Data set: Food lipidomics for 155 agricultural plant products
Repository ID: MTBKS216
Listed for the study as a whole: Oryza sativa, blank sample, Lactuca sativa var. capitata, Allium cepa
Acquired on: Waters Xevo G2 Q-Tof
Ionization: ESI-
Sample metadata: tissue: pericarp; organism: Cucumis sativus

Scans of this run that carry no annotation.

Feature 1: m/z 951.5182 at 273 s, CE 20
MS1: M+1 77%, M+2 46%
497.1834=2 540.1675=14 541.1703=7 542.1677=3 550.1905=2 553.1786=3 554.1831=11 555.1921=36 556.1929=16 557.1943=7 568.1993=2 626.2052=8 627.2136=8 628.2164=6 905.5128=9 906.5166=6 907.5179=5 908.5336=1 951.5167=100

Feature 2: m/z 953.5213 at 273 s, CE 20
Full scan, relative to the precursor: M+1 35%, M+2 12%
540.1681=15 541.1731=15 542.1766=10 543.1722=2 552.1964=3 553.1881=4 554.1838=14 555.1911=37 556.1935=37 557.1916=17 558.1990=4 626.2059=6 627.2106=10 628.2161=9 629.2051=6 905.5176=5 906.5149=12 907.5269=7 908.5261=5 951.5172=49 953.5209=100

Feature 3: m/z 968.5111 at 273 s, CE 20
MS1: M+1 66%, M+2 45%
472.7910=1 498.1920=3 501.2124=1 537.8160=1 539.9401=1 541.2011=1 542.1614=2 543.1768=1 554.1813=3 555.2097=3 556.1974=9 557.1975=5 628.1989=3 769.7028=1 830.5737=1 874.5256=2 907.5034=1 921.5351=1 923.5662=1 966.4904=1 966.5458=2 968.5151=100

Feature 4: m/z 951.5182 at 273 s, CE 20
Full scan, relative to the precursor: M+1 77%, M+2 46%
497.1833=1 540.1718=14 541.1700=7 542.1636=3 553.1735=3 554.1891=11 555.1923=36 556.1936=16 557.1953=5 626.2081=8 627.2113=9 628.2140=4 629.2178=1 905.5220=9 906.5129=5 907.5121=4 951.5189=100

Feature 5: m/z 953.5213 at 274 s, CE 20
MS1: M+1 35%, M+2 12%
495.1712=2 540.1658=17 540.2174=4 541.1699=15 542.1708=5 552.1952=3 553.1751=3 554.1815=13 555.1918=40 556.1966=34 557.1921=20 558.1940=6 626.2066=8 627.2142=12 628.2167=8 629.2131=4 905.5312=3 906.5125=10 907.5188=9 908.5244=7 951.5212=49 953.5223=100

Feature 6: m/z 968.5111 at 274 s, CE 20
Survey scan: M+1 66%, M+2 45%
482.1406=3 485.2126=2 496.1611=2 500.1815=2 527.1529=3 554.1738=2 555.2106=2 556.1768=2 556.2159=3 557.1713=4 557.2155=2 558.1846=6 566.1874=3 569.2234=2 579.3140=2 627.1973=3 630.2369=6 907.5317=2 934.6512=2 966.5355=8 966.7202=17 968.5141=100

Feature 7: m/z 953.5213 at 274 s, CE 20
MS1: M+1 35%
540.1462=4 540.1717=10 541.1661=15 542.1816=8 543.1765=4 553.1765=3 554.1857=15 555.1887=34 556.1961=30 557.1957=12 558.2044=4 626.2072=7 627.2128=14 628.2150=6 629.2172=5 905.5181=3 906.4923=3 906.5473=5 907.5089=8 951.5174=54 951.6272=7 953.5218=100

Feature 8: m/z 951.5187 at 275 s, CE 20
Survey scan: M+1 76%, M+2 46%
498.1878=2 540.1738=9 541.1744=7 542.1752=2 553.1951=3 554.1819=14 555.1929=39 555.3162=2 555.4770=2 556.1978=18 557.1683=2 557.2095=5 594.2073=2 596.2004=2 611.1244=3 626.1943=13 627.2095=8 628.2134=5 905.4938=5 906.5006=7 907.4656=3 951.5187=100

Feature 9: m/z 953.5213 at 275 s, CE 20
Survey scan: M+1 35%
482.1560=5 498.1788=3 540.1619=16 541.1681=19 542.1702=14 554.1938=20 555.1883=41 556.1994=46 557.1981=15 558.1863=10 613.2069=3 626.1990=8 627.2078=7 628.2116=8 629.2192=7 906.5046=8 907.5079=6 907.7041=8 908.5517=3 935.6391=4 951.5181=40 953.5139=100

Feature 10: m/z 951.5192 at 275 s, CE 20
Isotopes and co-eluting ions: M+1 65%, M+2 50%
482.1723=2 539.2278=2 540.1652=10 541.1702=3 553.1880=2 554.1820=15 555.1887=42 556.1948=22 557.1768=4 557.2109=3 577.1848=2 614.2053=2 626.2012=4 627.2173=9 628.2168=3 905.5129=7 906.5037=9 907.5213=3 951.5150=100

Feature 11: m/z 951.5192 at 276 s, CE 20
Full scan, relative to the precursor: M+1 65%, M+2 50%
424.1325=4 481.1750=2 497.1846=3 523.1603=2 540.1819=12 541.1799=7 542.1924=4 542.2589=2 542.7640=3 552.1940=2 554.1910=6 555.2003=34 556.1923=14 557.1931=5 626.2065=5 627.2144=3 628.1935=3 905.5276=7 906.4891=2 907.4981=5 921.3722=1 951.5123=100

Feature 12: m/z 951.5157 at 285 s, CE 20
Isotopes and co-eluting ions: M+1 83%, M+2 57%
498.1950=2 524.1622=5 540.1651=19 541.1794=11 551.2054=3 552.2021=2 553.1788=2 554.1592=7 554.1939=12 555.1947=43 556.1974=34 557.2017=12 626.2025=11 627.2426=2 628.2100=4 707.9464=2 905.5306=16 906.5122=6 907.5242=5 951.5189=100

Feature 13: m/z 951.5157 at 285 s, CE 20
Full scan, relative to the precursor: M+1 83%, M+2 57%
482.1594=4 540.1689=14 541.1716=5 553.1750=4 554.1818=12 555.1931=45 556.2003=12 557.2054=5 626.1919=18 627.1969=6 628.2037=4 905.5160=10 906.5030=3 907.4826=2 951.5175=100

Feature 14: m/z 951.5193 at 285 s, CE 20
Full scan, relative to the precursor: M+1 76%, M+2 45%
498.1876=4 540.1621=20 541.1816=6 542.1434=4 542.1857=4 543.1314=5 551.1931=3 553.1698=3 554.1785=12 555.1668=31 555.1990=34 556.2008=26 557.2059=8 571.1918=3 626.1793=7 626.2119=16 627.2192=15 905.5185=7 906.5143=4 907.5000=3 907.5373=8 951.5223=100

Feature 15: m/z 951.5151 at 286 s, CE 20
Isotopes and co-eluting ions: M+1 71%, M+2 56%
352.7159=2 497.1990=2 536.1618=2 540.1760=14 541.1800=7 542.1793=2 553.2128=2 554.1805=15 555.1948=42 556.1862=15 557.2011=10 558.1874=2 626.2145=9 627.2150=5 628.2208=5 905.5112=3 905.6403=3 906.5221=7 907.5258=2 951.5145=100

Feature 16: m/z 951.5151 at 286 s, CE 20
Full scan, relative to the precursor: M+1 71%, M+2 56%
373.0157=2 540.1718=15 541.1778=6 541.7314=4 552.1975=2 554.1788=10 555.1896=36 555.3932=6 556.1995=13 557.1965=4 569.2206=2 571.2192=2 616.0649=3 626.2115=6 627.1895=7 627.2133=4 628.2126=5 892.4907=6 905.5100=6 906.5068=5 907.5536=3 951.5195=100

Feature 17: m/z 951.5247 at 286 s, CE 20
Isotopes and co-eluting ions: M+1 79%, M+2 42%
540.1641=10 541.1594=6 541.1901=3 542.1640=3 542.1924=2 554.2018=10 555.1959=42 556.2010=16 557.1898=13 568.1988=3 569.2476=3 571.1926=2 594.1949=3 626.2131=5 627.2058=17 627.3547=3 628.2321=3 905.5043=9 906.5380=7 907.5187=8 908.5274=3 951.5135=100

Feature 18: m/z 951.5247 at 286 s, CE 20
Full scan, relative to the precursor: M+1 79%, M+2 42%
540.1722=16 541.1718=3 542.1891=5 542.5758=4 554.1857=10 555.1876=49 556.1953=21 557.1830=6 569.2120=4 570.1998=3 571.2089=3 626.2151=6 627.1854=6 628.2013=3 890.4626=3 905.5115=13 906.5206=7 907.5230=9 908.5312=2 951.5190=100

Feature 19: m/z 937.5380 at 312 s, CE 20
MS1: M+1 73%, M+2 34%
120.9092=2 526.1877=12 527.1904=2 528.1956=2 529.1867=4 538.2144=1 539.2039=1 540.2106=6 541.2128=31 542.2211=18 543.2161=4 581.2087=2 596.2346=1 612.2311=4 613.2162=1 614.2212=2 614.2519=4 891.5326=8 892.5401=7 935.4650=4 937.5378=100

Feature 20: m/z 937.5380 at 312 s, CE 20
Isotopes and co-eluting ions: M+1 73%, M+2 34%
483.2132=1 510.2110=1 526.1887=10 527.1964=5 528.1868=1 540.2083=5 541.2137=22 542.2145=12 543.2097=3 601.4554=1 612.2334=4 613.2313=3 614.2415=2 891.5424=8 892.5366=4 892.7209=1 893.5336=2 937.5408=100

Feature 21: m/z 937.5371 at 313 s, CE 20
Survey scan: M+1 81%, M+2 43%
526.1892=12 527.1975=5 528.1906=3 539.2003=1 540.2076=7 541.2130=30 542.2136=15 543.2168=6 612.2240=5 613.2302=7 614.2375=3 891.5322=6 892.5381=5 893.5428=3 937.5381=100

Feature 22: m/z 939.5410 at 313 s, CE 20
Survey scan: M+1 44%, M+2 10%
526.1863=9 527.1909=11 528.1883=8 540.2047=6 541.2122=28 542.2140=25 543.2158=15 544.2168=4 612.2232=3 613.2299=7 614.2384=5 891.5367=4 892.5341=10 893.5411=9 894.5453=2 937.5381=49 939.5404=100

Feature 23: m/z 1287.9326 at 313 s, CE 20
395.3907=18 396.3903=6 483.2116=1 540.2084=1 541.2147=10 542.2089=3 543.2106=1 612.2192=1 613.2303=1 891.5289=3 892.5429=5 893.5464=1 1287.9332=100

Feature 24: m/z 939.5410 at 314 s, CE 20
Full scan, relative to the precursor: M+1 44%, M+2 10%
526.1898=10 527.1913=14 528.1915=6 537.2165=3 540.2065=6 541.2119=31 542.2148=29 543.2158=16 544.2150=4 612.2234=3 613.2319=7 614.2352=7 615.2391=4 891.5304=4 892.5352=10 893.5414=7 894.5474=3 937.5405=49 939.5413=100

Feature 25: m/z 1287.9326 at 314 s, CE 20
395.3910=17 396.3929=5 483.2062=2 541.2122=6 542.2145=4 891.5396=4 892.5345=2 1287.9304=100

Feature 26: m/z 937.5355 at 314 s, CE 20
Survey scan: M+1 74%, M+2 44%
526.1870=11 527.1906=4 528.1903=2 540.2059=6 541.2104=26 542.2123=12 543.2119=5 612.2277=5 613.2321=5 614.2330=3 891.5316=7 892.5312=6 893.5348=4 937.5355=100

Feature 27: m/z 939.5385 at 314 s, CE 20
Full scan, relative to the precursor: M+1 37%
526.1870=11 527.1921=11 528.1887=8 540.2059=7 541.2103=30 542.2136=29 543.2150=15 544.2153=4 612.2290=4 613.2288=6 614.2375=8 615.2346=4 891.5311=4 892.5347=11 893.5346=7 894.5388=3 937.5379=48 939.5403=100

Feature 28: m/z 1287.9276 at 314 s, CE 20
395.3934=15 396.3936=3 483.1800=1 484.1975=1 526.1957=1 540.2193=1 541.2161=6 542.2117=3 542.2338=1 612.2275=2 613.2339=2 891.5342=5 892.5277=4 1287.9298=100

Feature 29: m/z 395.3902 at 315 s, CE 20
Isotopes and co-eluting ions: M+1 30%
377.3780=1 395.3910=100

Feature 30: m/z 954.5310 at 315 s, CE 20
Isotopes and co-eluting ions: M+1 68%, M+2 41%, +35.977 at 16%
482.1921=23 511.1824=3 527.1970=3 527.2358=2 528.1842=13 539.2086=5 541.2036=13 542.2173=10 543.1749=3 543.2222=15 544.2120=4 555.2172=5 611.1066=2 614.1883=3 614.2284=4 615.2188=3 631.1311=4 893.5335=13 894.3845=3 952.5425=40 952.7316=4 954.5411=100

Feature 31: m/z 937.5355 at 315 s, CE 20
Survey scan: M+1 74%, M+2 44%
483.2063=1 526.1885=11 527.1912=5 528.1885=2 537.2155=1 539.1999=2 540.2051=6 541.2122=27 542.2148=13 543.2131=5 612.2269=5 613.2322=5 614.2309=3 891.5320=7 892.5361=6 893.5369=3 937.5374=100

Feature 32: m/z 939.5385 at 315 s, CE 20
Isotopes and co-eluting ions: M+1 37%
526.1894=12 527.1909=11 528.1910=7 539.2045=2 540.2067=7 541.2117=30 542.2135=28 543.2127=16 544.2167=4 612.2222=4 613.2340=7 614.2318=6 615.2349=3 891.5327=4 892.5388=10 893.5345=7 894.5425=3 937.5380=48 939.5409=100

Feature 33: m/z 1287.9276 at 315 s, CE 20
395.3896=12 396.3964=5 540.2019=1 541.1592=1 541.2151=7 542.2169=3 613.7781=1 686.4020=1 891.5382=2 892.5287=3 893.5452=1 1287.9299=100

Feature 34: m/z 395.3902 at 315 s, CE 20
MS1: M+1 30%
260.2063=1 395.3879=100

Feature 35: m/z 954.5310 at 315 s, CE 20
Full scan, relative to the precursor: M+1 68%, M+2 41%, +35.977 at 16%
433.0633=12 470.1897=11 481.1479=11 527.1965=34 528.2011=57 530.1968=8 541.1970=33 542.2242=42 543.2157=80 544.2059=13 555.1919=6 556.2111=8 557.1979=6 557.2274=6 613.2329=6 614.2411=18 630.2363=7 656.2524=10 817.4742=6 892.5101=6 908.5712=9 952.5640=100

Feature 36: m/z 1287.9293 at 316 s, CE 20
395.3897=11 396.4013=3 526.1878=1 541.2154=6 542.2087=2 542.2460=1 612.2159=1 613.2429=1 891.5399=2 891.6212=1 892.5556=2 893.5457=1 1003.4235=1 1287.9314=100

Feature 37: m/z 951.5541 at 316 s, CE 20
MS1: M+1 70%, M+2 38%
454.0249=3 483.2127=3 495.2047=2 526.1907=10 527.1680=2 527.2064=2 537.2271=2 540.2161=9 541.2155=23 542.2162=11 543.1666=1 543.2196=4 544.3807=3 555.1994=1 563.1929=1 612.2319=4 613.2353=2 891.4895=2 891.5467=3 892.5297=5 893.5326=2 951.5539=100

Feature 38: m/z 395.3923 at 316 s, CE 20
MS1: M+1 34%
263.4697=2 395.3904=100

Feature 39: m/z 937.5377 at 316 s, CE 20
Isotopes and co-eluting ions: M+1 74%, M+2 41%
526.1891=10 527.1904=5 528.1932=2 537.2188=1 539.1967=1 540.2036=6 541.2128=26 542.2155=13 543.2145=5 612.2277=5 613.2312=6 614.2342=2 891.5328=8 892.5344=5 893.5370=3 937.5375=100

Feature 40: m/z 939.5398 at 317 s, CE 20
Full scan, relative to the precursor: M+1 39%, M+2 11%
526.1888=12 527.1915=11 528.1888=8 540.2048=6 541.2125=30 542.2151=28 543.2122=16 544.2180=4 612.2280=6 613.2320=7 614.2350=6 615.2324=4 891.5362=4 892.5381=10 893.5332=8 894.5439=3 937.5391=51 939.5409=100

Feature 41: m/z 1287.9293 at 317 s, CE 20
395.3868=14 395.4211=1 396.3994=2 536.2394=1 541.2146=8 541.5851=1 542.2248=1 543.1957=2 613.2318=2 850.5115=1 881.6783=1 891.5654=7 892.5341=1 1268.9161=1 1287.9304=100

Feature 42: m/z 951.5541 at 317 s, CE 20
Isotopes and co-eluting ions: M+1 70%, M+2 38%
483.2178=2 526.1880=18 527.1479=2 527.1935=8 540.2004=6 541.2137=31 542.2125=9 543.2155=8 556.2075=3 595.2130=1 612.2167=3 613.2372=6 614.2325=2 615.2399=2 623.1808=3 891.4992=3 891.5432=5 892.5203=6 893.5397=2 951.5533=100

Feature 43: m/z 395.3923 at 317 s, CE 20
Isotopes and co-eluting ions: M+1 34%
395.3970=100

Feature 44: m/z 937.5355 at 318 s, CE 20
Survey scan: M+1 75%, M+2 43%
526.1873=11 527.1909=5 528.1895=2 539.2027=1 540.2056=6 541.2115=26 542.2123=13 543.2118=5 612.2244=4 613.2318=5 614.2347=3 891.5312=7 892.5307=6 893.5339=3 937.5352=100

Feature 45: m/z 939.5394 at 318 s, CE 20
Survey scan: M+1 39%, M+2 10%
526.1884=10 527.1921=10 528.1896=6 540.2051=5 541.2125=24 542.2140=24 543.2131=14 544.2113=3 612.2291=3 613.2319=6 614.2338=6 615.2383=2 891.5294=4 892.5352=9 893.5358=8 894.5386=3 937.5386=47 939.5410=100

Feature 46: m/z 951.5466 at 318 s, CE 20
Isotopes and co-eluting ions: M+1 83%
483.2200=1 484.2061=3 525.1542=1 526.1888=9 527.1807=2 539.2036=1 540.2040=3 541.2122=20 541.3236=1 542.1904=3 543.1873=1 543.3815=5 554.2184=2 581.2211=2 595.1887=1 612.2169=4 613.2213=2 614.2425=1 891.5363=6 892.5433=5 905.5163=2 951.5499=100

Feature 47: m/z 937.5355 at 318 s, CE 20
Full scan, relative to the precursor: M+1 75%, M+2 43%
526.1896=10 527.1943=5 528.1914=2 537.2192=1 540.2053=6 541.2120=26 542.2151=13 543.2117=5 612.2298=4 613.2291=5 614.2351=3 891.5316=7 892.5334=6 893.5369=3 937.5372=100

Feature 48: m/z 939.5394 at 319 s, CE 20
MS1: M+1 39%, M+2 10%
526.1858=10 527.1923=12 528.1887=7 529.1914=2 540.2067=7 541.2112=29 542.2151=27 543.2144=16 544.2112=4 612.2266=4 613.2278=8 614.2315=6 615.2319=3 891.5245=4 892.5320=8 893.5295=8 894.5427=4 937.5347=50 939.5407=100

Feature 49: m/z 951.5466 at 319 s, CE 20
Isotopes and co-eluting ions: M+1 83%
263.2126=3 483.2104=3 496.2177=4 526.1900=17 530.4194=3 540.1999=4 541.2069=39 542.2014=7 542.2283=6 543.1122=3 555.0855=4 555.2064=3 556.1989=3 596.2367=3 612.2131=4 613.2057=3 614.2355=3 891.5145=14 892.5500=22 906.5240=4 937.7614=7 951.5505=100

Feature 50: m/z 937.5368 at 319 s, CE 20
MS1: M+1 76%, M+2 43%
526.1900=10 527.1917=5 528.1908=2 539.1990=1 540.2040=6 541.2123=27 542.2153=13 543.2106=4 612.2252=4 613.2288=5 614.2333=3 891.5325=7 892.5329=5 893.5373=5 937.5383=100

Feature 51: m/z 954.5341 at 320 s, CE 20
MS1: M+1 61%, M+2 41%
174.2057=4 483.2230=3 499.1955=4 526.1906=9 540.1464=4 541.2047=4 542.2250=9 543.0618=3 543.2195=12 599.2190=4 614.2115=6 616.2293=6 628.2162=3 842.8806=8 850.5038=3 891.4532=6 893.5496=11 935.5015=4 940.0771=5 952.5018=14 952.5646=54 954.5359=100

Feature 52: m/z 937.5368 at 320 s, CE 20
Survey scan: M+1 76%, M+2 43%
526.1883=11 527.1910=5 528.1951=2 537.2178=1 539.1979=1 540.2021=6 541.2122=26 542.2135=11 543.2097=6 595.2198=1 612.2269=4 613.2336=4 614.2355=2 891.5302=9 892.5363=6 893.5355=3 937.5365=100

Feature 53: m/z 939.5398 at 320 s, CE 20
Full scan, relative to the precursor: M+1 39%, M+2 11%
526.1893=10 527.1954=10 528.1903=6 529.1827=2 540.2002=7 541.2105=22 542.2144=23 543.2111=13 544.2112=3 612.2235=3 613.2253=6 614.2327=6 615.2410=2 891.5330=4 892.5423=11 893.5385=7 894.5370=3 937.5391=47 939.5402=100

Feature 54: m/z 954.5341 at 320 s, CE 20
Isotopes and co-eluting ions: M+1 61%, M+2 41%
286.0598=2 528.1943=2 538.2001=2 540.1859=2 541.2021=7 541.2491=9 542.2015=11 562.1757=2 613.2533=8 614.2305=8 615.2377=17 627.8246=3 692.6098=3 842.6671=4 892.5711=3 893.6032=2 894.5422=5 896.5503=2 938.6102=3 950.9955=3 952.5672=25 954.5243=100

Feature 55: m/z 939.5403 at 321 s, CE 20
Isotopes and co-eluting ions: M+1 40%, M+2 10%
526.1909=12 527.1931=11 528.1892=6 540.2057=7 541.2139=26 542.2191=32 543.2136=14 544.2173=3 612.2272=2 613.2340=7 614.2271=6 615.2254=3 891.5285=7 892.5380=12 893.5357=7 894.5533=2 937.5378=53 939.5418=100

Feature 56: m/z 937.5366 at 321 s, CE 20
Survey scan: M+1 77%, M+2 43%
526.1939=9 527.1925=4 528.1860=2 537.2160=2 540.2059=5 541.2136=29 542.2143=13 543.2159=5 612.2253=6 613.2239=5 614.2429=2 891.5305=5 892.5302=6 893.5524=2 937.5384=100

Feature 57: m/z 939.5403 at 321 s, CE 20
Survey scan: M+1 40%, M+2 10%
526.1891=12 527.1974=7 528.1903=6 539.2149=2 540.2030=6 541.2112=18 542.2126=24 543.2108=17 544.2169=6 612.2478=3 613.2319=7 614.2313=2 891.5408=3 892.5434=8 893.5381=6 894.5313=4 937.5410=43 939.5411=100

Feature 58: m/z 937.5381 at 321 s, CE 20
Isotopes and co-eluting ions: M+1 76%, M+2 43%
526.1877=10 527.1893=4 528.1960=1 536.2109=1 538.2166=1 540.2096=6 541.2118=24 542.2158=13 543.2216=4 563.1823=1 595.2135=1 612.2250=3 613.2314=5 614.2201=2 891.5334=7 892.5287=7 893.5383=2 930.5853=2 937.5368=100

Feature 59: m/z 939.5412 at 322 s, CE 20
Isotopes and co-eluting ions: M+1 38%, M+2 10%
526.1857=7 527.1901=11 528.1876=2 540.1890=6 541.2070=26 542.2147=21 543.2164=9 544.2110=5 607.6025=2 612.2292=6 613.2203=6 614.2166=7 615.2383=2 891.5436=3 892.5344=10 893.5495=5 894.5563=3 937.5334=46 937.6628=2 939.5400=100

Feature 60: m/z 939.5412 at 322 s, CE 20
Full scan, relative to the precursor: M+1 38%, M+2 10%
526.1857=9 526.3068=3 527.1888=8 540.1987=5 541.2121=29 542.2148=40 543.2068=17 544.2081=3 612.2271=5 613.2332=7 614.2155=3 615.2551=4 891.5193=5 892.5289=12 893.5400=7 937.5404=50 939.5452=100
